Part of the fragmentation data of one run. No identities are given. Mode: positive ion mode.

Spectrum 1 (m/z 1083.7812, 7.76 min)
{"m_z": [313.1818, 314.1809, 553.3874, 554.3902, 555.3820], "int": [0.34, 0.10, 1.00, 0.30, 0.08]}

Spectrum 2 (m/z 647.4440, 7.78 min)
{"m_z": [136.0481, 151.0334, 167.0651, 213.0723, 214.0768, 258.1524, 264.1162, 286.1382, 379.2145, 423.1862, 479.2371, 535.3251, 589.4598, 647.4438], "int": [0.06, 0.07, 0.09, 0.17, 0.06, 0.06, 0.09, 0.08, 0.06, 0.07, 0.08, 0.18, 0.14, 1.00]}

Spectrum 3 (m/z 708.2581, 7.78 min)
{"m_z": [299.0226, 319.0323, 333.0580, 383.0847, 415.0955, 433.1334, 435.1142, 590.2207, 651.1993, 667.2337, 668.2393, 669.2299, 670.2358, 671.2152], "int": [0.07, 0.07, 0.09, 0.09, 0.07, 0.08, 0.11, 0.07, 0.21, 1.00, 0.36, 0.31, 0.07, 0.07]}

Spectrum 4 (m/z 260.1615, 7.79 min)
{"m_z": [146.0497, 147.0690, 158.0615, 172.0782, 174.0488, 175.0622, 186.0534, 188.0701, 199.1003, 200.1269, 217.1656, 258.1366, 260.1613], "int": [0.05, 0.07, 0.05, 0.10, 0.05, 0.47, 0.04, 0.16, 0.06, 0.08, 0.06, 0.06, 1.00]}

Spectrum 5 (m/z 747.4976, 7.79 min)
{"m_z": [205.0835, 223.0962, 233.0788, 251.0893, 252.0893, 269.1014, 403.2098, 575.3500, 576.3544, 685.5322, 688.4963, 744.5402, 745.5344, 747.4957], "int": [0.47, 0.12, 0.35, 0.90, 0.19, 0.38, 0.10, 0.11, 0.10, 0.10, 0.11, 0.16, 0.12, 1.00]}

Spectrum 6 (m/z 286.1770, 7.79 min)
{"m_z": [146.0557, 147.0649, 159.0165, 159.0728, 175.0622, 183.0678, 184.0696, 186.0543, 187.0597, 188.0668, 198.0853, 201.1020, 284.3335, 286.1776], "int": [0.30, 0.14, 0.09, 0.10, 0.62, 0.09, 0.13, 0.59, 0.12, 0.30, 0.11, 0.10, 0.13, 1.00]}

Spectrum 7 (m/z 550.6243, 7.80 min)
{"m_z": [151.1431, 160.0389, 287.1813, 296.3265, 298.3463, 309.1464, 313.1755, 314.1763, 405.1769, 507.3766, 512.4286, 546.3609, 547.8552, 550.6218], "int": [0.08, 0.09, 0.06, 0.06, 0.23, 0.07, 1.00, 0.15, 0.10, 0.06, 0.09, 0.07, 0.09, 0.91]}

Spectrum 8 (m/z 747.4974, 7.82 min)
{"m_z": [159.0802, 205.0858, 223.0914, 233.0758, 244.1324, 251.0890, 269.0999, 270.1020, 403.2147, 463.2263, 572.3841, 687.4838, 744.5321, 747.4980], "int": [0.12, 0.32, 0.13, 0.28, 0.11, 1.00, 0.47, 0.11, 0.18, 0.12, 0.14, 0.11, 0.17, 0.60]}

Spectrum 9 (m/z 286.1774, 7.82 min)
{"m_z": [146.0578, 147.0668, 159.0735, 174.0541, 175.0587, 186.0553, 187.0592, 188.0643, 189.0678, 190.0770, 240.2408, 282.1283, 284.3274, 286.1793], "int": [0.08, 0.14, 0.14, 0.08, 0.45, 0.56, 0.15, 0.09, 0.09, 0.09, 0.16, 0.08, 0.15, 1.00]}

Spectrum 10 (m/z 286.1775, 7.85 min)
{"m_z": [148.0646, 155.1590, 173.0758, 175.0639, 176.0654, 185.0860, 186.0523, 187.0521, 188.0703, 216.1068, 240.2364, 242.1172, 284.3253, 286.1793], "int": [0.08, 0.09, 0.08, 0.61, 0.12, 0.12, 0.63, 0.08, 0.19, 0.09, 0.23, 0.09, 0.09, 1.00]}

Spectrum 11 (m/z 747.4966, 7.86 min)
{"m_z": [121.0598, 205.0864, 218.1543, 223.0964, 251.0877, 252.0951, 269.1053, 290.1505, 308.1517, 575.3397, 687.5137, 744.5425, 745.5162, 747.4993], "int": [0.10, 0.14, 0.11, 0.15, 1.00, 0.10, 0.22, 0.11, 0.20, 0.11, 0.12, 0.29, 0.19, 0.56]}

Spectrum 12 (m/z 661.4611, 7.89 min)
{"m_z": [151.0738, 161.0555, 179.0641, 180.0718, 207.0603, 225.0747, 226.0775, 437.2072, 489.3191, 549.3380, 550.3401, 601.4453, 658.4986, 661.4648], "int": [0.06, 0.08, 0.07, 0.07, 0.13, 0.38, 0.06, 0.06, 0.13, 0.14, 0.10, 0.08, 0.06, 1.00]}

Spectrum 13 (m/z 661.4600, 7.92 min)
{"m_z": [161.0595, 179.0709, 189.0509, 207.0626, 225.0758, 226.0795, 243.0900, 377.1930, 489.3199, 546.3749, 549.3419, 601.4459, 658.5067, 661.4662], "int": [0.14, 0.12, 0.06, 0.09, 0.47, 0.11, 0.06, 0.12, 0.10, 0.05, 0.15, 0.15, 0.07, 1.00]}

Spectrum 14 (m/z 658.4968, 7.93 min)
{"m_z": [147.0353, 161.0601, 179.0745, 221.2160, 225.0769, 243.0839, 355.2074, 377.1907, 489.3170, 490.3124, 546.3762, 549.3401, 601.4439, 658.5026], "int": [0.10, 0.20, 0.17, 0.10, 1.00, 0.11, 0.10, 0.18, 0.34, 0.10, 0.26, 0.29, 0.36, 0.44]}

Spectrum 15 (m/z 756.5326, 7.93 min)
{"m_z": [246.1456, 247.1458, 256.1248, 257.1364, 274.2308, 302.1400, 317.1666, 320.1513, 321.1618, 472.2656, 473.2720, 584.3965, 585.3850, 644.4130], "int": [0.20, 0.19, 0.28, 0.27, 0.19, 0.22, 0.20, 1.00, 0.19, 0.43, 0.19, 0.43, 0.45, 0.25]}

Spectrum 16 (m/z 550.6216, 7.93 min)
{"m_z": [145.0634, 163.1436, 184.8851, 286.1731, 298.3424, 313.1858, 396.1095, 463.8484, 480.3984, 510.4441, 529.4397, 547.3611, 548.5095, 550.6296], "int": [0.07, 0.08, 0.08, 0.08, 0.10, 0.21, 0.10, 0.06, 0.06, 0.07, 0.07, 0.05, 0.08, 1.00]}

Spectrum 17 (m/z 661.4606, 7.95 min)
{"m_z": [152.0944, 179.0670, 207.0644, 225.0731, 226.0764, 349.2238, 377.1961, 489.3206, 490.3202, 546.3846, 549.3440, 601.4418, 602.4392, 661.4669], "int": [0.07, 0.17, 0.28, 1.00, 0.20, 0.08, 0.18, 0.13, 0.09, 0.10, 0.10, 0.22, 0.10, 0.87]}

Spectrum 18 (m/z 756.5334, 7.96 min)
{"m_z": [148.1157, 173.0598, 191.0725, 256.1349, 274.1654, 285.1142, 320.1491, 321.1514, 472.2682, 584.3958, 585.3939, 633.8211, 696.5129, 756.5352], "int": [0.11, 0.09, 0.09, 0.11, 0.11, 0.09, 0.34, 0.12, 0.23, 0.17, 0.10, 0.10, 0.20, 1.00]}

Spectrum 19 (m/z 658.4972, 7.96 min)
{"m_z": [69.0329, 130.1597, 177.0996, 179.0730, 207.0659, 225.0780, 226.0755, 244.0860, 337.1941, 338.2132, 489.3178, 546.3668, 601.4420, 658.5040], "int": [0.12, 0.12, 0.13, 0.13, 0.19, 1.00, 0.13, 0.17, 0.28, 0.15, 0.18, 0.12, 0.19, 0.26]}

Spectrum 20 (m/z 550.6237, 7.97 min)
{"m_z": [85.0968, 109.0987, 237.2238, 286.1789, 298.3395, 314.2136, 315.1521, 315.3445, 317.3171, 417.0193, 481.3216, 507.3533, 510.3872, 550.6285], "int": [0.04, 0.05, 0.05, 0.04, 0.15, 0.05, 0.06, 0.04, 0.04, 0.04, 0.04, 0.04, 0.04, 1.00]}

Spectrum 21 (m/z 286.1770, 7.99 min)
{"m_z": [133.0775, 146.0480, 159.0800, 174.0676, 175.0614, 186.0590, 188.0673, 189.0866, 192.0608, 198.0787, 200.0572, 214.0794, 284.3349, 286.1780], "int": [0.15, 0.15, 0.17, 0.10, 0.51, 0.53, 0.29, 0.15, 0.13, 0.10, 0.11, 0.13, 0.13, 1.00]}

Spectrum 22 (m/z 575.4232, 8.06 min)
{"m_z": [109.0557, 182.0389, 239.0639, 340.2216, 351.1842, 353.3493, 380.0766, 401.2274, 455.6909, 463.3064, 464.3145, 465.3008, 529.3100, 575.4313], "int": [0.03, 0.02, 0.01, 0.02, 0.04, 0.01, 0.02, 0.02, 0.02, 0.19, 0.05, 0.01, 0.02, 1.00]}

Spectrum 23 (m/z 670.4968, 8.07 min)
{"m_z": [221.1506, 260.1671, 274.1897, 293.1243, 312.2741, 316.1016, 334.1356, 335.1207, 446.2480, 447.2606, 558.3883, 559.3773, 655.4922, 667.6077], "int": [0.32, 0.48, 0.29, 0.37, 0.32, 0.63, 0.68, 0.32, 1.00, 0.28, 0.65, 0.43, 0.36, 0.27]}

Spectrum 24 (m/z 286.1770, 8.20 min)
{"m_z": [134.0420, 146.0553, 147.0642, 175.0638, 176.0718, 186.0533, 187.0842, 188.0680, 196.0736, 200.0763, 232.2039, 284.3391, 286.1790], "int": [0.11, 0.07, 0.07, 0.51, 0.19, 0.70, 0.08, 0.30, 0.11, 0.13, 0.08, 0.10, 1.00]}

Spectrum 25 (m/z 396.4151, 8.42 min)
{"m_z": [88.0800, 105.0756, 201.1586, 341.3553, 357.1692, 393.2064, 394.2275, 394.3612], "int": [0.58, 0.73, 0.38, 0.73, 0.45, 1.00, 0.33, 0.44]}

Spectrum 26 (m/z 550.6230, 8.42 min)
{"m_z": [158.9782, 163.1278, 247.2333, 298.3454, 304.1495, 377.2604, 454.1811, 479.2408, 509.3621, 511.4540, 547.3452, 548.3466, 548.5185, 550.6260], "int": [0.05, 0.05, 0.05, 0.06, 0.05, 0.06, 0.05, 0.06, 0.05, 0.07, 0.06, 0.09, 0.06, 1.00]}

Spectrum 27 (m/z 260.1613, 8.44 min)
{"m_z": [116.0494, 146.0574, 147.0630, 148.0569, 158.0545, 159.0705, 173.0758, 175.0618, 176.0624, 188.0713, 189.0681, 190.0862, 258.1439, 260.1631], "int": [0.05, 0.07, 0.12, 0.04, 0.07, 0.05, 0.05, 0.22, 0.15, 0.15, 0.04, 0.04, 0.07, 1.00]}

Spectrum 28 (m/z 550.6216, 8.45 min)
{"m_z": [108.0821, 145.0784, 179.1831, 184.9713, 286.1836, 291.0851, 298.3396, 307.2238, 347.3220, 509.3705, 516.2918, 516.7989, 548.3480, 550.6254], "int": [0.07, 0.06, 0.07, 0.09, 0.09, 0.06, 0.13, 0.08, 0.07, 0.07, 0.08, 0.07, 0.10, 1.00]}

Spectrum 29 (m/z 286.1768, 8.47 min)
{"m_z": [146.0589, 147.0661, 156.0817, 159.0639, 175.0600, 176.0721, 186.0563, 188.0685, 189.0713, 190.0777, 200.0788, 212.1061, 284.1994, 286.1783], "int": [0.15, 0.10, 0.05, 0.14, 0.52, 0.10, 0.94, 0.33, 0.12, 0.06, 0.13, 0.06, 0.07, 1.00]}

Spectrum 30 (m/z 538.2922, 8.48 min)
{"m_z": [89.0694, 283.2868, 426.7851, 473.2577, 483.2573, 497.3802, 498.4469, 499.4008, 502.2680, 517.3940, 522.4227, 535.3958, 536.5925, 538.2911], "int": [0.10, 0.08, 0.10, 0.09, 0.10, 0.09, 0.11, 0.18, 0.12, 0.11, 0.12, 0.10, 0.11, 1.00]}

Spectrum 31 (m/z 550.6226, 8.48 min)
{"m_z": [85.1025, 161.0579, 186.0742, 272.1866, 286.1757, 288.2000, 296.3357, 299.3431, 313.1742, 517.2635, 528.2867, 528.5889, 548.6132, 550.6266], "int": [0.07, 0.08, 0.07, 0.09, 0.08, 0.08, 0.09, 0.11, 0.07, 0.08, 0.10, 0.08, 0.07, 1.00]}

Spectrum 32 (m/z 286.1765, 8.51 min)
{"m_z": [146.0601, 159.0649, 162.0613, 172.0717, 175.0602, 176.0662, 186.0550, 187.0557, 188.0687, 201.0770, 202.0815, 226.1256, 284.3476, 286.1791], "int": [0.11, 0.09, 0.10, 0.08, 0.66, 0.08, 0.85, 0.08, 0.20, 0.05, 0.07, 0.08, 0.07, 1.00]}

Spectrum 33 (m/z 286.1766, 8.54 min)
{"m_z": [146.0585, 147.0662, 159.0675, 162.0545, 170.0956, 172.0715, 175.0612, 176.0600, 185.0767, 186.0538, 187.0582, 188.0686, 189.0740, 200.0747], "int": [0.20, 0.14, 0.17, 0.08, 0.09, 0.12, 1.00, 0.14, 0.10, 0.94, 0.29, 0.18, 0.14, 0.16]}

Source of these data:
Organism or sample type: Pseudomonas aeruginosa
Mass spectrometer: microTOF LC
Sample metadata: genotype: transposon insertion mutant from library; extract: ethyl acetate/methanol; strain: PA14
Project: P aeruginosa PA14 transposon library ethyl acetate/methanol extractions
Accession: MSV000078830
